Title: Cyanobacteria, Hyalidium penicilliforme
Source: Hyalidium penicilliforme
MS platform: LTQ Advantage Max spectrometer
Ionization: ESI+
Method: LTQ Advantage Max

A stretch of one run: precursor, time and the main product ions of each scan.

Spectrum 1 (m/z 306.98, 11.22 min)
[114.0192, 14 | 138.0448, 16 | 170.1063, 100 | 171.0735, 6 | 186.1666, 3 | 240.9924, 27 | 242.1171, 4 | 271.0560, 3 | 289.1798, 14 | 290.8483, 53]

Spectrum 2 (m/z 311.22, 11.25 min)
[199.1199, 29 | 265.2894, 23 | 267.2966, 22 | 275.2623, 36 | 279.1096, 23 | 280.1824, 23 | 283.2898, 24 | 285.7151, 24 | 293.3502, 100 | 294.9709, 24]

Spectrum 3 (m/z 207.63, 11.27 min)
[81.0282, 66 | 95.0033, 51 | 134.9953, 22 | 137.1106, 27 | 147.1651, 26 | 149.1313, 45 | 151.0370, 23 | 165.1131, 22 | 179.1186, 34 | 189.1705, 100]

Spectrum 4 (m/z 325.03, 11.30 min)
[193.0558, 11 | 194.9314, 16 | 209.8638, 14 | 253.0827, 18 | 271.2758, 11 | 279.0428, 14 | 289.3071, 15 | 292.9217, 44 | 306.2112, 19 | 307.2198, 100]

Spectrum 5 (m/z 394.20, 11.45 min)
[169.8725, 1 | 262.1170, 1 | 323.2037, 2 | 326.2485, 3 | 344.2894, 4 | 358.2255, 20 | 359.2036, 1 | 362.2317, 7 | 376.2220, 100 | 378.2683, 1]

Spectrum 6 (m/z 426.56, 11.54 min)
[222.1753, 8 | 240.0538, 7 | 347.2863, 7 | 376.1716, 12 | 390.3150, 12 | 394.0009, 19 | 395.3037, 7 | 408.2056, 88 | 409.1255, 12 | 417.3185, 100]

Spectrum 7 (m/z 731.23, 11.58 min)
[234.2460, 6 | 261.9662, 14 | 291.1409, 8 | 308.9903, 31 | 423.0870, 26 | 472.8209, 10 | 541.9226, 100 | 569.8564, 38 | 649.2616, 68 | 703.2278, 11]

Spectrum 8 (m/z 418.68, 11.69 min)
[170.0975, 8 | 308.8224, 7 | 325.3993, 12 | 333.6809, 100 | 334.3602, 21 | 383.4200, 4 | 386.1913, 5 | 400.4181, 15 | 409.2254, 38 | 409.8983, 9]

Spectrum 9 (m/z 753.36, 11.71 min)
[559.1730, 3 | 588.3593, 5 | 627.2652, 2 | 671.4021, 100 | 672.5058, 11 | 689.2634, 21 | 690.4700, 2 | 709.3539, 3 | 725.2224, 92 | 726.4037, 13]

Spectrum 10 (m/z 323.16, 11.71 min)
[210.0901, 3 | 251.3032, 5 | 252.1709, 18 | 269.1198, 3 | 272.9949, 5 | 276.9058, 5 | 287.2255, 3 | 291.0045, 38 | 295.0859, 2 | 304.8462, 100]

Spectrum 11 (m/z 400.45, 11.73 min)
[158.0682, 8 | 170.1200, 14 | 205.0496, 9 | 363.2769, 8 | 368.1894, 100 | 368.8192, 27 | 381.9094, 6 | 383.0856, 7 | 384.3106, 67 | 391.1098, 8]

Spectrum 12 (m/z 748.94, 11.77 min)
[588.1077, 26 | 620.9518, 27 | 676.2952, 27 | 685.3837, 27 | 704.2670, 25 | 716.3345, 49 | 723.5199, 27 | 730.2937, 97 | 731.2590, 100 | 732.6123, 28]

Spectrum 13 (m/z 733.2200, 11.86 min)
[309.0973, 24 | 310.0309, 18 | 424.1570, 19 | 542.1332, 63 | 543.0152, 100 | 544.0392, 32 | 570.0146, 31 | 570.9843, 52 | 650.1956, 76 | 704.1239, 19]

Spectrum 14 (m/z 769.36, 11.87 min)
[479.1697, 48 | 575.2505, 40 | 605.2460, 40 | 629.2632, 60 | 630.3181, 24 | 643.3047, 51 | 644.2887, 32 | 646.0292, 24 | 687.2515, 100 | 688.4426, 30]

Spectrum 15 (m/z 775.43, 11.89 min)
[511.4366, 4 | 581.2465, 76 | 582.2120, 24 | 643.1915, 5 | 671.3787, 100 | 672.4355, 37 | 693.2848, 18 | 694.4098, 9 | 711.1663, 4 | 755.2448, 11]

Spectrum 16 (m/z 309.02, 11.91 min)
[136.0537, 34 | 136.9855, 23 | 140.9894, 13 | 206.1254, 32 | 207.2421, 10 | 273.2546, 34 | 277.3416, 15 | 291.1291, 100 | 292.0176, 9 | 292.9132, 15]

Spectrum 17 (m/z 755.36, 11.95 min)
[671.6740, 30 | 672.4618, 95 | 673.4698, 27 | 689.6216, 6 | 690.3661, 23 | 691.2815, 6 | 710.1787, 6 | 725.1300, 3 | 726.2816, 100 | 727.2675, 36]

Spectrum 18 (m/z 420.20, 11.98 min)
[224.0272, 85 | 226.1984, 27 | 261.1510, 33 | 298.1484, 23 | 323.0965, 83 | 361.2249, 28 | 384.6688, 26 | 388.2571, 82 | 402.3065, 100 | 411.0302, 64]

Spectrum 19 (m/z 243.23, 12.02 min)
[105.0570, 57 | 171.2126, 75 | 173.1703, 78 | 187.0155, 46 | 197.1415, 76 | 201.1869, 59 | 211.1454, 81 | 215.1349, 100 | 225.0911, 96 | 228.0977, 57]

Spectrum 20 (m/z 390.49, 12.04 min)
[171.0336, 8 | 173.0733, 8 | 175.1328, 7 | 199.1160, 6 | 241.0286, 11 | 259.2557, 9 | 291.1538, 10 | 358.2141, 22 | 372.1393, 100 | 373.1931, 13]

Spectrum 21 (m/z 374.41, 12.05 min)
[220.1505, 15 | 324.1953, 42 | 325.2834, 10 | 328.2764, 12 | 342.1585, 100 | 343.2950, 17 | 346.2570, 27 | 347.3828, 9 | 356.2691, 34 | 357.3164, 10]

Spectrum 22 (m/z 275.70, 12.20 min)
[188.1322, 82 | 215.2716, 22 | 216.1607, 15 | 229.2405, 24 | 230.1782, 78 | 239.2499, 25 | 243.9889, 24 | 257.1224, 66 | 258.2567, 100 | 259.1914, 18]

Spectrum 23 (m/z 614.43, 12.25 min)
[188.0928, 7 | 373.2014, 15 | 374.3014, 15 | 555.1814, 1 | 581.7043, 10 | 582.4595, 100 | 596.2491, 3]

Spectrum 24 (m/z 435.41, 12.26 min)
[334.3468, 10 | 386.2422, 10 | 399.1700, 46 | 402.7053, 11 | 403.4814, 11 | 408.4525, 11 | 417.1773, 35 | 418.2739, 27 | 419.4317, 14 | 426.2282, 100]

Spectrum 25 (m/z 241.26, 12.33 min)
[119.0217, 12 | 145.0510, 18 | 181.1614, 12 | 185.1396, 23 | 198.1229, 13 | 199.2315, 29 | 201.1742, 12 | 213.1696, 62 | 223.1493, 100 | 226.1394, 30]

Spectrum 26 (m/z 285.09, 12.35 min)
[203.1485, 17 | 223.0017, 35 | 235.2201, 18 | 253.0291, 27 | 256.9150, 25 | 259.9751, 20 | 267.1684, 100 | 270.3183, 45 | 270.9273, 92 | 276.2612, 17]

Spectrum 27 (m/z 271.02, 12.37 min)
[171.0699, 22 | 175.1362, 17 | 187.1348, 18 | 225.2292, 22 | 226.8817, 22 | 229.1996, 18 | 235.1727, 19 | 241.0729, 13 | 243.1792, 33 | 253.1729, 100]

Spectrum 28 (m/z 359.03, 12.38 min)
[205.0173, 20 | 288.2148, 30 | 300.2473, 18 | 301.0521, 22 | 309.9979, 22 | 323.2671, 37 | 327.2734, 100 | 336.8389, 47 | 341.3418, 89 | 343.1877, 20]

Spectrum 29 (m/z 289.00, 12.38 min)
[145.1657, 15 | 175.0226, 15 | 176.9159, 14 | 217.1924, 12 | 229.0601, 19 | 243.0205, 14 | 253.2673, 17 | 261.1613, 12 | 271.3174, 100 | 273.0482, 15]

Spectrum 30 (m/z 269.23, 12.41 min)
[159.0189, 20 | 185.0860, 26 | 205.2041, 30 | 213.0496, 22 | 223.2412, 34 | 233.1416, 62 | 236.9465, 80 | 241.1762, 98 | 251.2609, 100 | 254.3034, 31]

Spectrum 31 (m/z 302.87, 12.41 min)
[126.9858, 14 | 160.9677, 15 | 235.2681, 15 | 242.9419, 30 | 253.1788, 15 | 260.1746, 16 | 267.1542, 25 | 271.1343, 23 | 284.3436, 40 | 285.3020, 100]

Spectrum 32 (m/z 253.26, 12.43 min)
[105.0361, 15 | 183.1425, 21 | 191.2439, 17 | 192.9868, 14 | 207.2033, 20 | 211.0802, 26 | 212.0491, 16 | 225.1969, 98 | 235.2522, 100 | 239.2057, 13]

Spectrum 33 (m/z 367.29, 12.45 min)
[112.9948, 32 | 130.0875, 100 | 237.8898, 80 | 254.0813, 12 | 266.2057, 5 | 322.1287, 13 | 335.1321, 11 | 349.2462, 23 | 351.8244, 6 | 357.7706, 5]

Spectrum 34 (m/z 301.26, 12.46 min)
[197.8831, 87 | 244.1349, 12 | 251.1803, 13 | 255.1909, 25 | 259.0340, 12 | 268.7816, 23 | 273.1465, 17 | 283.0273, 100 | 285.1078, 14 | 290.9449, 14]

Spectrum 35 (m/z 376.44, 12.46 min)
[140.8807, 12 | 222.1496, 11 | 244.2802, 8 | 245.1999, 5 | 274.2869, 7 | 326.2207, 32 | 344.2019, 100 | 345.2611, 15 | 358.3096, 53 | 359.4082, 8]

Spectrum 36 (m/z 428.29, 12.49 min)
[272.0652, 3 | 286.0401, 1 | 347.3254, 2 | 349.2877, 1 | 370.2614, 4 | 374.3340, 2 | 392.1831, 20 | 396.3079, 20 | 410.2062, 100 | 419.0181, 2]

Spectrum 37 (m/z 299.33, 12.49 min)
[146.9269, 12 | 171.0952, 12 | 203.0154, 18 | 245.0293, 13 | 258.2634, 12 | 263.0794, 34 | 267.0714, 41 | 271.1234, 43 | 281.1467, 100 | 290.2664, 25]

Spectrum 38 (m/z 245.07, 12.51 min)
[150.8475, 5 | 185.2357, 10 | 186.0879, 47 | 194.9782, 40 | 199.2438, 12 | 212.8639, 32 | 224.7517, 6 | 226.7862, 33 | 228.2007, 100 | 230.0717, 18]

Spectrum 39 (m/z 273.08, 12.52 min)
[145.0980, 14 | 157.0751, 16 | 171.2023, 13 | 185.1104, 13 | 213.2305, 15 | 231.1990, 12 | 237.2796, 18 | 240.8894, 50 | 245.1043, 24 | 255.1790, 100]

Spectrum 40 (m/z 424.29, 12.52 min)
[224.2793, 10 | 238.0987, 10 | 338.3889, 5 | 342.3239, 6 | 356.3359, 8 | 374.2715, 20 | 388.2274, 36 | 392.1472, 35 | 406.1317, 100 | 408.3340, 7]

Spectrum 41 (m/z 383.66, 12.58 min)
[303.3280, 3 | 311.3399, 3 | 324.1502, 3 | 329.2046, 7 | 345.2656, 15 | 347.1909, 100 | 348.2612, 12 | 351.4182, 4 | 365.2323, 16 | 373.9550, 3]

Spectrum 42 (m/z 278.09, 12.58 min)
[190.1474, 25 | 204.0828, 27 | 213.2200, 15 | 232.1774, 34 | 242.1720, 29 | 246.0235, 65 | 249.8301, 28 | 260.2047, 100 | 264.0534, 31 | 269.1445, 32]

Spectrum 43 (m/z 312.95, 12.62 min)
[149.0427, 50 | 204.9081, 100 | 254.2656, 18 | 271.2036, 21 | 281.0670, 31 | 282.7822, 23 | 294.3211, 30 | 295.2319, 78 | 297.3179, 21 | 303.8967, 17]

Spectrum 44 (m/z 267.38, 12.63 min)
[170.8264, 7 | 174.9769, 6 | 176.9586, 7 | 205.1710, 9 | 213.1658, 6 | 221.2665, 23 | 230.9334, 7 | 235.1814, 35 | 249.1754, 100 | 250.0128, 10]

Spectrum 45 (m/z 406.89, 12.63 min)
[188.0666, 100 | 325.1898, 14 | 371.2701, 28 | 374.2201, 31 | 375.2691, 28 | 388.2828, 83 | 389.2395, 74 | 390.0732, 14 | 397.1571, 17 | 397.8815, 31]

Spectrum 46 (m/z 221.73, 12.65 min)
[165.1231, 23 | 184.1137, 25 | 190.2106, 30 | 193.2406, 18 | 194.1475, 34 | 203.1358, 100 | 204.1800, 40 | 204.9427, 17 | 207.1668, 17 | 209.9890, 20]

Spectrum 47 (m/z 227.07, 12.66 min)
[96.8615, 36 | 98.9908, 17 | 109.0793, 10 | 135.0885, 15 | 149.0648, 33 | 159.0748, 11 | 177.1096, 34 | 191.1837, 41 | 195.0588, 100 | 209.1304, 71]

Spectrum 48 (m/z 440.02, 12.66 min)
[282.9645, 10 | 367.0906, 24 | 399.3108, 12 | 400.1403, 9 | 403.2240, 9 | 404.1995, 22 | 408.2519, 26 | 421.4418, 23 | 422.2111, 100 | 424.4631, 9]

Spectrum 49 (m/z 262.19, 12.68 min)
[106.9079, 22 | 121.9489, 25 | 161.9374, 25 | 165.1676, 18 | 219.7979, 15 | 230.2155, 35 | 234.1752, 21 | 238.8013, 16 | 244.2684, 100 | 245.0658, 16]

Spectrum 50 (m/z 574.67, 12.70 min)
[395.1275, 40 | 428.2225, 34 | 450.1115, 22 | 457.2489, 30 | 528.3307, 71 | 537.8914, 29 | 542.1554, 100 | 543.3402, 30 | 556.2391, 69 | 557.2032, 78]

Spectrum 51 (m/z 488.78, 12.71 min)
[355.2779, 47 | 409.2836, 45 | 456.2635, 72 | 457.1674, 67 | 470.3601, 84 | 471.2855, 100 | 472.2433, 47 | 477.8549, 62 | 479.2936, 78 | 479.9644, 44]

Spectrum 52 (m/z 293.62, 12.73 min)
[161.0085, 5 | 235.2544, 11 | 236.7549, 15 | 247.2229, 15 | 261.0642, 16 | 262.2344, 9 | 264.8484, 8 | 268.1487, 7 | 275.1417, 100 | 277.3026, 21]

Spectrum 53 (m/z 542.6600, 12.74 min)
[377.2350, 40 | 385.3108, 48 | 425.2504, 62 | 463.0702, 49 | 507.2708, 56 | 510.0991, 47 | 511.0070, 47 | 524.2811, 100 | 525.3335, 39 | 534.3491, 42]

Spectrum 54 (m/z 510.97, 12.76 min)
[283.2410, 19 | 311.0365, 42 | 315.2647, 34 | 343.0706, 100 | 429.0915, 34 | 451.2160, 13 | 478.1454, 96 | 479.2651, 31 | 492.1665, 40 | 493.2214, 20]

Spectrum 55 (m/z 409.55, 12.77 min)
[341.2622, 75 | 342.2562, 38 | 358.7204, 44 | 372.2643, 60 | 377.0780, 58 | 378.4333, 40 | 391.1502, 85 | 392.2606, 65 | 393.1573, 53 | 400.3278, 100]

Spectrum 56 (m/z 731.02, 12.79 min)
[309.2174, 29 | 422.8802, 31 | 441.1251, 100 | 541.7516, 34 | 649.1373, 33 | 666.5089, 32 | 667.2375, 56 | 698.4728, 21 | 712.1780, 47 | 713.0776, 21]

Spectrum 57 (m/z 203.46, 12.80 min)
[133.0896, 64 | 143.0456, 47 | 147.0653, 85 | 157.0587, 41 | 161.1653, 49 | 175.0821, 100 | 176.2026, 35 | 185.1101, 100 | 187.8641, 54 | 189.0735, 39]

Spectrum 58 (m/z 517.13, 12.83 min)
[150.1150, 34 | 183.9711, 20 | 215.1028, 16 | 308.2328, 12 | 425.6794, 12 | 485.2646, 30 | 497.0310, 39 | 498.2640, 15 | 503.1210, 100 | 503.8861, 11]

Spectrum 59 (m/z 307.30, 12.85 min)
[153.1242, 7 | 179.1483, 12 | 190.1566, 6 | 231.1183, 10 | 248.8211, 13 | 261.3155, 10 | 271.0921, 31 | 275.2746, 7 | 289.0480, 100 | 289.8835, 6]

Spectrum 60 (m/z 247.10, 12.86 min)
[121.1059, 10 | 161.1770, 13 | 163.0145, 11 | 177.0074, 10 | 187.0788, 21 | 201.1474, 41 | 203.2120, 100 | 219.0886, 20 | 229.1049, 72 | 237.8497, 12]
